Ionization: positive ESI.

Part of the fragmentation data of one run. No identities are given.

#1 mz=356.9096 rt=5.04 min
m/e,Intensity
90.9767,100
220.9348,62
288.9236,18

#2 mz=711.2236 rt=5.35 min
m/e,Intensity
316.0858,16
334.0963,6
370.0603,6
398.0918,100
399.0948,8
416.1021,31

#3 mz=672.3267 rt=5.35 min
m/e,Intensity
268.0968,100
269.1001,8
286.1072,54
287.1104,4
314.1383,42

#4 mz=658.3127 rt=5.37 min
m/e,Intensity
268.0969,100
269.1001,8
286.1073,54
287.1100,4
314.1384,48
315.1422,5

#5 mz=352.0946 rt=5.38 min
m/e,Intensity
90.9769,1
184.0733,1
268.9445,1
334.1058,10
335.1093,1
352.0963,100

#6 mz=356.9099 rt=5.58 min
m/e,Intensity
90.9767,100
220.9349,70
288.9224,17

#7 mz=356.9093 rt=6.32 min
m/e,Intensity
90.9767,100
220.9349,65
288.9212,25

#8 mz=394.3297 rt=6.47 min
m/e,Intensity
102.0830,3
138.0586,3
184.0737,13
394.3299,100

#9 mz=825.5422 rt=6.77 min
m/e,Intensity
81.0700,5
86.0966,40
124.9998,5
146.9822,20
184.0736,100
656.5426,4

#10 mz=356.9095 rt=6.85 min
m/e,Intensity
90.9767,100
220.9348,56
288.9222,18

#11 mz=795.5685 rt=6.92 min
m/e,Intensity
86.0965,26
125.0000,5
146.9817,20
162.9563,4
184.0735,100
185.0772,5

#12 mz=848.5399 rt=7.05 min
m/e,Intensity
81.0700,5
86.0965,49
95.0855,4
146.9820,100
184.0736,38
597.4847,12
780.5527,8

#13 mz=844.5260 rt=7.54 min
m/e,Intensity
71.0734,6
86.0966,100
146.9821,30
162.9558,62
184.0737,51
478.3291,4
785.4492,4

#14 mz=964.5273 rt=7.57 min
m/e,Intensity
67.0547,4
86.0966,70
93.0699,4
146.9820,100
645.4893,25
769.4736,5
828.5519,6

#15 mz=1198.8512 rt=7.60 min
m/e,Intensity
57.0704,4
81.0699,5
86.0965,72
109.1011,5
146.9820,100
184.0736,93
185.0770,5
439.7913,4
645.4803,5
851.0915,5
1010.7005,6

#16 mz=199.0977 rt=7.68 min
m/e,Intensity
74.0967,36
88.9684,5
90.9768,13
100.0756,16
102.0912,12
117.9595,5
128.9511,22
135.9450,9
146.9618,19
153.9558,5
158.1542,100
158.9619,12
199.0982,100

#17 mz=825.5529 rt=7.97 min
m/e,Intensity
86.0966,26
125.0001,4
146.9818,15
184.0735,100
185.0774,7

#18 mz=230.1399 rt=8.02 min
m/e,Intensity
110.0209,3
116.8632,3
119.9570,5
121.9729,19
129.9309,3
136.9602,4
148.0874,20
149.0833,3
164.9648,3
165.9631,15
184.8898,21
230.1403,100

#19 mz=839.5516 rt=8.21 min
m/e,Intensity
86.0966,27
124.9999,6
146.9819,21
184.0736,100
185.0771,10

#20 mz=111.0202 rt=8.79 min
m/e,Intensity
87.0042,33
88.0044,100
89.0020,17
96.0094,5
97.0096,83
98.0073,16
106.0149,6

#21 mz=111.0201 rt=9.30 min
m/e,Intensity
69.0451,4
70.0656,4
87.0042,11
88.0043,100
89.0020,14
97.0096,97
98.0073,16
